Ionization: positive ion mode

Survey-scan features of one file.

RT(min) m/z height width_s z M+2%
4.18 980.603 6.2e4 2 - -
4.18 652.083 6.1e4 2 3 -
4.18 661.405 5.9e4 2 - -
4.18 790.079 5.9e4 2 - -
4.18 559.777 5.8e4 1 - -
4.18 642.237 5.5e4 2 - -
4.18 648.223 4.9e4 2 - -
4.18 561.343 4.5e4 4 - -
4.18 549.627 3.5e4 1 - -
4.19 659.588 1.0e5 3 2 -
4.19 656.909 1.0e5 7 - -
4.19 788.881 8.8e4 2 - -
4.19 652.731 8.8e4 6 3 -
4.19 657.570 8.6e4 2 3 -
4.19 797.884 8.6e4 2 - -
4.19 652.905 8.4e4 2 3 -
4.19 652.239 8.0e4 2 - -
4.19 658.733 7.4e4 3 - -
4.19 657.399 7.2e4 4 3 -
4.19 668.090 7.0e4 3 - -
4.19 665.075 6.9e4 2 - -
4.19 659.752 6.7e4 2 3 -
4.19 798.089 6.5e4 2 - -
4.19 654.728 6.4e4 2 - -
4.19 664.247 6.1e4 2 - -
4.19 798.472 6.0e4 2 1 -
4.19 992.600 5.9e4 1 - -
4.19 668.386 5.7e4 2 2 -
4.19 661.090 5.7e4 2 - -
4.19 991.617 5.7e4 2 - -
4.19 657.087 5.7e4 2 - -
4.19 569.351 5.6e4 5 - -
4.19 559.919 5.5e4 2 - -
4.19 647.378 5.5e4 2 - -
4.19 651.070 5.4e4 2 - -
4.19 664.906 5.3e4 2 3 -
4.19 661.885 5.2e4 2 - -
4.19 796.695 5.1e4 2 - -
4.19 788.292 5.0e4 1 - -
4.19 563.624 4.1e4 1 - -
4.19 665.384 3.4e4 1 - -
4.19 660.407 1.1e5 2 3 -
4.19 668.577 1.0e5 2 - -
4.19 660.240 9.4e4 2 3 -
4.19 806.490 8.2e4 2 - -
4.19 664.092 8.1e4 3 - -
4.19 665.738 8.0e4 2 - -
4.19 806.692 7.2e4 2 - -
4.19 797.497 6.7e4 2 - -
4.19 575.639 6.1e4 2 - -
4.19 661.572 6.0e4 1 - -
4.19 673.080 6.0e4 8 - -
4.19 666.741 5.9e4 2 - -
4.19 667.387 5.1e4 2 - -
4.19 671.753 4.9e4 2 - -
4.19 666.388 4.2e4 2 - -
4.20 683.250 9.2e4 2 - -
4.20 672.248 8.3e4 2 - -
4.20 678.756 8.2e4 2 - -
4.20 667.577 7.7e4 3 3 -
4.20 679.749 7.2e4 2 1 -
4.20 676.080 6.8e4 2 - -
4.20 674.600 6.7e4 2 - -
4.20 578.786 6.2e4 2 - -
4.20 666.920 6.0e4 2 - -
4.20 815.303 5.6e4 2 - -
4.20 679.582 5.6e4 2 - -
4.20 676.741 5.5e4 2 - -
4.20 574.933 5.5e4 3 - -
4.20 582.785 5.2e4 1 - -
4.20 581.927 5.2e4 2 - -
4.20 572.353 5.1e4 1 - -
4.20 581.217 4.8e4 3 - -
4.20 576.483 4.7e4 2 - -
4.20 681.929 4.7e4 2 - -
4.20 569.783 4.1e4 1 - -
4.20 279.842 3.8e4 2 - -
4.20 814.708 3.7e4 1 - -
4.20 682.420 1.2e5 2 3 -
4.20 675.250 1.1e5 2 1 -
4.20 681.600 9.6e4 2 2 -
4.20 667.092 9.2e4 2 - -
4.20 689.928 9.2e4 2 - -
4.20 681.764 8.3e4 2 3 -
4.20 682.250 7.7e4 3 3 -
4.20 674.254 7.7e4 3 2 -
4.20 675.914 7.1e4 2 3 -
4.20 687.750 6.4e4 6 - -
4.20 814.501 6.3e4 2 1 68
4.20 824.502 6.1e4 2 - -
4.20 696.759 6.1e4 5 - -
4.20 575.785 6.0e4 2 - -
4.20 587.651 6.0e4 3 - -
4.20 686.261 5.9e4 2 - -
4.20 593.647 5.5e4 2 - -
4.20 587.509 5.5e4 2 1 -
4.20 674.425 5.4e4 2 3 -
4.20 594.510 5.4e4 3 - -
4.20 574.784 5.2e4 2 - -
4.20 686.748 5.1e4 1 2 -
4.20 585.638 5.0e4 2 - -
4.20 581.784 4.8e4 2 - -
4.20 584.944 4.8e4 2 - -
4.20 674.100 4.5e4 2 - -
4.20 576.353 4.5e4 3 - -
4.20 814.310 4.4e4 2 - -
4.20 824.101 4.4e4 2 - -
4.20 679.103 4.4e4 2 - -
4.20 832.911 4.2e4 2 - -
4.20 581.088 4.0e4 2 - -
4.20 690.920 4.0e4 2 3 -
4.20 581.363 4.0e4 2 - -
4.20 591.643 3.8e4 2 - -
4.21 593.800 9.2e4 2 - -
4.21 697.431 8.6e4 2 2 -
4.21 689.106 8.4e4 2 2 -
4.21 594.650 7.2e4 3 - -
4.21 696.273 6.7e4 2 3 -
4.21 606.806 6.0e4 2 - -
4.21 597.797 5.8e4 2 - -
4.21 601.647 5.4e4 2 - -
4.21 701.763 5.4e4 2 - -
4.21 588.929 5.2e4 3 - -
4.21 696.931 5.2e4 2 3 -
4.21 688.762 5.1e4 1 - -
4.21 588.219 5.0e4 3 - -
4.21 587.795 4.9e4 2 - -
4.21 693.764 4.8e4 2 - -
4.21 701.597 4.6e4 2 - -
4.21 586.946 4.6e4 3 - -
4.21 684.240 4.4e4 2 - -
4.21 683.584 4.4e4 2 - -
4.21 700.767 4.2e4 2 - -
4.21 585.942 3.9e4 2 - -
4.21 586.797 3.8e4 2 - -
4.21 689.757 1.0e5 2 2 -
4.21 600.102 8.3e4 2 - -
4.21 704.435 8.2e4 2 3 -
4.21 600.803 7.8e4 3 - -
4.21 606.382 7.7e4 2 - -
4.21 705.266 7.7e4 2 - -
4.21 703.773 7.6e4 2 2 -
4.21 600.943 7.6e4 2 - -
4.21 703.619 7.6e4 2 - -
4.21 600.231 7.5e4 3 - -
4.21 593.948 7.1e4 2 1 -
4.21 605.958 6.7e4 2 - -
4.21 594.798 6.7e4 2 - -
4.21 696.437 6.4e4 3 3 -
4.21 600.661 6.2e4 2 - -
4.21 597.648 6.0e4 2 1 -
4.21 698.264 5.9e4 2 - -
4.21 601.500 5.7e4 2 - -
4.21 588.363 5.1e4 3 - -
4.21 593.099 5.0e4 2 - -
4.21 588.788 4.9e4 2 - -
4.21 607.371 4.8e4 2 - -
4.21 703.943 4.5e4 2 3 -
4.21 607.502 4.2e4 2 - -
4.21 604.500 4.0e4 2 - -
4.21 603.645 3.9e4 2 - -
4.21 709.266 3.8e4 1 - -
4.22 711.771 9.0e4 3 2 -
4.22 607.230 7.8e4 2 - -
4.22 606.664 7.1e4 3 - -
4.22 613.524 7.0e4 3 - -
4.22 711.121 6.7e4 2 - -
4.22 607.089 6.4e4 2 - -
4.22 606.522 6.3e4 2 - -
4.22 599.951 6.3e4 2 - -
4.22 603.947 5.7e4 2 - -
4.22 726.441 5.7e4 3 3 -
4.22 712.763 5.6e4 3 - -
4.22 613.661 5.5e4 3 - -
4.22 606.957 5.5e4 2 - -
4.22 612.110 5.4e4 2 - -
4.22 711.278 5.4e4 2 - -
4.22 607.653 5.3e4 2 1 -
4.22 615.960 4.8e4 2 - -
4.22 604.102 4.3e4 3 - -
4.22 613.233 4.2e4 3 - -
4.22 610.501 4.0e4 3 - -
4.22 725.791 3.3e4 2 - -
4.22 614.088 3.2e4 2 - -
4.22 601.225 2.8e4 3 - -
4.22 722.773 2.6e4 2 - -
4.23 612.810 9.7e4 2 1 -
4.23 618.963 9.4e4 2 1 -
4.23 612.667 8.8e4 3 - -
4.23 619.108 7.2e4 2 - -
4.23 711.934 7.0e4 2 3 -
4.23 612.961 6.9e4 1 - -
4.23 619.666 6.3e4 2 - -
4.23 625.387 6.3e4 2 - -
4.23 616.663 6.2e4 2 - -
4.23 618.814 6.2e4 2 - -
4.23 611.959 5.1e4 2 - -
4.23 607.795 4.9e4 2 - -
4.23 622.814 4.9e4 2 - -
4.23 625.243 4.8e4 3 - -
4.23 616.806 4.7e4 2 - -
4.23 718.943 4.7e4 2 3 -
4.23 718.627 4.7e4 2 - -
4.23 610.956 4.6e4 1 - -
4.23 726.280 4.5e4 2 3 -
4.23 613.111 4.5e4 2 - -
4.23 618.262 4.3e4 2 - -
4.23 625.535 4.3e4 3 - -
4.23 727.279 4.2e4 2 - -
4.23 733.955 4.2e4 2 - -
4.23 606.231 4.2e4 2 - -
4.23 718.280 4.2e4 2 2 -
4.23 719.444 4.1e4 2 3 -
4.23 626.809 4.0e4 2 - -
4.23 620.660 3.8e4 2 - -
4.23 624.545 3.7e4 3 - -
4.23 719.939 3.7e4 2 3 -
4.23 725.631 3.6e4 2 - -
4.23 611.806 3.6e4 2 - -
4.23 626.511 3.4e4 2 - -
4.23 620.507 3.4e4 2 - -
4.23 727.445 3.3e4 3 - -
4.23 611.108 3.0e4 2 - -
4.23 614.227 3.0e4 3 - -
4.23 616.373 2.9e4 3 - -
4.23 636.367 2.7e4 2 - -
4.23 628.812 2.5e4 1 - -
4.23 627.361 2.5e4 2 - -
4.23 619.812 6.9e4 2 - -
4.23 631.682 6.6e4 2 - -
4.23 631.538 5.9e4 2 - -
4.23 625.815 5.7e4 2 - -
4.23 726.449 5.3e4 3 3 -
4.23 619.239 4.5e4 2 - -
4.23 630.827 4.3e4 2 - -
4.23 630.973 4.2e4 2 - -
4.23 733.136 4.1e4 2 - -
4.23 733.784 4.1e4 2 1 -
4.23 631.970 3.8e4 2 - -
4.23 632.529 3.6e4 2 - -
4.23 741.291 3.2e4 2 - -
4.23 570.329 2.2e4 2 - -
4.24 625.957 5.5e4 3 - -
4.24 631.827 5.4e4 2 - -
4.24 637.829 4.7e4 2 - -
4.24 741.122 4.0e4 2 - -
4.24 638.818 3.6e4 2 - -
4.24 631.389 3.4e4 2 - -
4.24 631.123 3.3e4 1 - -
4.24 644.831 3.3e4 2 - -
4.24 637.276 2.9e4 2 - -
4.24 637.126 2.8e4 2 - -
4.24 641.670 2.7e4 2 - -
4.24 638.248 2.4e4 2 - -
4.24 637.974 5.8e4 2 1 -
4.24 656.835 3.6e4 2 - -
4.24 650.546 3.5e4 2 - -
4.24 644.257 3.4e4 2 - -
4.24 656.992 2.6e4 2 - -
4.24 651.400 2.4e4 2 - -
4.24 643.548 2.3e4 2 - -
4.24 649.988 2.2e4 2 - -
4.24 558.226 2.1e4 2 - -
4.24 755.962 2.1e4 2 - -
4.24 748.459 2.0e4 2 - -
4.24 572.482 1.9e4 2 - -
4.24 562.226 1.8e4 2 - -
4.24 657.685 1.7e4 2 - -
4.24 748.301 1.6e4 1 - -
4.25 656.698 3.1e4 2 - -
4.25 755.799 2.8e4 2 - -
4.25 650.405 2.8e4 2 - -
4.25 565.979 2.5e4 2 - -
4.25 650.690 2.5e4 2 - -
4.25 649.839 2.5e4 2 - -
4.25 577.484 2.2e4 2 - -
4.25 564.471 1.9e4 2 - -
4.25 667.387 1.8e4 2 - -
4.25 655.986 1.8e4 1 - -
4.25 651.678 1.7e4 1 - -
4.25 577.607 1.7e4 1 - -
4.25 770.475 1.6e4 2 - -
4.25 564.848 1.6e4 3 - -
4.25 656.136 1.9e4 1 - -
4.25 588.493 1.8e4 2 - -
4.25 593.371 1.8e4 2 - -
4.25 588.245 1.6e4 1 - -
4.25 582.987 1.6e4 2 - -
4.25 587.509 1.3e4 3 - -
4.25 581.354 1.2e4 5 - -
4.26 606.373 1.9e4 3 - -
4.26 717.446 1.1e4 8 - -
4.26 587.862 1.9e4 3 - -
4.26 598.869 1.5e4 2 - -
4.26 573.180 1.3e4 9 - -
4.26 599.494 1.3e4 2 - -
4.26 610.039 1.2e4 1 - -
4.26 652.244 1.2e4 4 - -
4.26 597.344 9.9e3 3 - -
4.26 728.444 8.2e3 6 - -
4.27 557.683 1.1e4 6 - -
4.27 709.842 1.1e4 2 - -
4.27 701.031 1.0e4 5 - -
4.27 667.906 9.7e3 3 - -
4.27 246.241 3.9e4 2 - -
4.27 645.899 1.3e4 7 - -
4.27 562.497 1.2e4 3 - -
4.27 736.049 8.3e3 6 - -
4.27 586.547 8.1e3 2 - -
4.27 702.411 7.7e3 5 - -
4.27 851.699 7.5e3 2 - -
4.28 187.124 9.5e4 2 - -
4.28 479.142 2.0e4 4 - -
4.28 609.216 1.9e4 8 - -
4.28 579.692 1.8e4 7 - -
4.28 595.203 1.4e4 10 - -
4.28 631.890 1.2e4 3 - -
4.28 815.503 1.1e4 6 - -
4.28 661.237 1.0e4 7 - -
4.28 558.677 7.8e3 9 - -
4.28 435.167 1.2e5 3 1 50
4.28 481.141 2.2e4 3 - -
4.28 616.219 1.4e4 3 3 -
4.28 609.379 1.4e4 4 3 -
4.28 623.565 1.4e4 3 - -
4.28 587.202 1.4e4 9 - -
4.28 580.519 1.3e4 4 - -
4.28 727.249 1.0e4 3 - -
4.28 579.039 9.9e3 8 2 -
4.28 661.405 9.6e3 5 - -
4.28 699.849 9.5e3 2 - -
4.28 744.862 9.3e3 2 - -
4.28 615.894 9.2e3 2 - -
4.28 608.057 9.2e3 4 2 -
4.28 231.904 8.3e3 3 - -
4.28 771.274 7.9e3 4 - -
4.28 590.875 7.6e3 3 - -
4.28 744.072 7.5e3 7 - -
4.29 214.917 3.4e4 17 - -
4.29 601.707 1.9e4 9 - -
4.29 630.396 1.5e4 9 - -
4.29 594.703 1.4e4 4 3 -
4.29 624.717 1.2e4 7 - -
4.29 617.049 1.0e4 6 3 -
4.29 580.686 1.0e4 9 - -
4.29 565.678 9.9e3 3 2 -
4.29 587.696 9.7e3 8 - -
4.29 745.061 9.1e3 6 - -
4.29 557.849 8.9e3 4 - -
4.29 139.987 8.1e3 4 - -
4.29 699.841 8.0e3 10 - -
4.29 735.056 7.6e3 2 - -
4.29 587.032 1.6e4 9 - -
4.29 565.024 1.5e4 7 - -
4.29 616.724 1.2e4 7 - -
4.29 652.586 7.7e3 8 - -
4.29 727.052 7.5e3 3 - -
4.30 608.390 1.5e4 7 - -
4.30 601.544 1.1e4 2 - -
4.30 630.231 1.1e4 6 - -
4.30 637.738 1.0e4 6 - -
4.30 631.717 9.7e3 6 - -
4.30 726.256 9.6e3 5 - -
4.30 648.002 8.8e3 7 - -
4.30 590.706 8.7e3 4 3 -
4.30 600.722 8.6e3 3 3 -
4.30 691.035 8.5e3 10 - -
4.30 598.052 7.6e3 2 - -
4.30 623.066 1.3e4 8 - -
4.30 602.702 1.2e4 3 - -
4.30 630.893 1.2e4 4 3 -
4.30 593.712 1.1e4 7 - -
4.30 598.705 9.9e3 3 3 -
4.30 657.004 9.3e3 5 - -
4.30 630.583 9.3e3 6 - -
4.30 656.605 9.0e3 2 - -
4.30 600.882 8.5e3 9 - -
4.30 624.885 8.5e3 3 - -
4.30 708.847 7.8e3 9 - -
4.30 684.416 7.8e3 8 - -
4.30 613.538 7.6e3 2 - -
4.31 369.193 2.1e4 3 - -
4.31 645.726 1.2e4 3 1 -
4.31 638.226 1.2e4 8 2 -
4.31 673.419 1.2e4 8 - -
4.31 645.079 1.1e4 6 2 -
4.31 615.720 1.1e4 7 3 -
4.31 613.710 1.1e4 4 - -
4.31 602.537 1.1e4 8 - -
4.31 647.012 9.1e3 11 - -
4.31 652.907 8.0e3 5 - -
4.31 603.968 7.7e3 4 - -
4.31 353.226 2.6e4 2 - -
4.31 674.416 1.2e4 6 - -
4.31 587.196 1.1e4 2 - -
4.31 185.101 7.8e3 2 - -
4.31 647.796 7.4e3 4 - -
4.32 261.110 2.8e4 3 - -
4.32 113.962 1.1e4 46 - -
4.32 620.388 9.5e3 2 - -
